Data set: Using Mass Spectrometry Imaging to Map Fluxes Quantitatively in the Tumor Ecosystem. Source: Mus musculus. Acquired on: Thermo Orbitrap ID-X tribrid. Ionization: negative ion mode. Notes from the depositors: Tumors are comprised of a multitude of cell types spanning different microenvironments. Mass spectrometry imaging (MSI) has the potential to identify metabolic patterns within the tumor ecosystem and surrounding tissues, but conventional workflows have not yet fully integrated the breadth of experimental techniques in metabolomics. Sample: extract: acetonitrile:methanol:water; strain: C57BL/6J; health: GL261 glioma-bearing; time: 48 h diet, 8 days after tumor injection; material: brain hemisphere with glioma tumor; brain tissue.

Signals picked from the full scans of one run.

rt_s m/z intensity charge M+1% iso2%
55 68.996 7.3e3 - - -
55 125.097 6.8e3 - - -
55 631.334 4.9e3 - - -
55 197.082 4.9e3 - - -
56 500.279 2.7e4 1 37 -
56 169.087 2.6e4 - - -
56 191.128 2.6e4 - - -
56 227.129 2.5e4 - - -
56 199.098 1.8e4 - - -
56 131.071 1.7e4 - - -
56 527.289 1.5e4 - - -
56 483.257 1.4e4 - - -
56 462.299 1.2e4 - - -
56 464.315 1.2e4 - - -
56 241.108 9.0e3 - - -
56 503.289 8.7e3 - - -
56 214.181 7.0e3 - - -
56 485.265 6.2e3 - - -
56 91.030 6.0e3 - - -
58 483.759 2.2e4 2 36 -
58 137.024 2.1e4 - - -
58 130.931 1.2e4 - - -
58 210.077 9.5e3 - - -
58 139.076 9.4e3 - - -
58 205.108 8.2e3 - - -
58 267.114 7.6e3 - - -
58 345.207 5.5e3 - - -
60 582.341 3.8e4 1 27 -
60 559.335 3.2e4 1 31 -
60 480.310 2.4e4 - - -
60 584.356 2.2e4 - - -
60 794.558 2.2e4 1 46 -
60 151.076 1.6e4 - - -
60 604.325 1.3e4 - - -
60 585.350 1.2e4 - - -
60 73.029 9.7e3 - - -
60 540.331 9.4e3 - - -
60 771.930 6.3e3 - - -
60 750.545 6.2e3 - - -
60 409.236 6.0e3 - - -
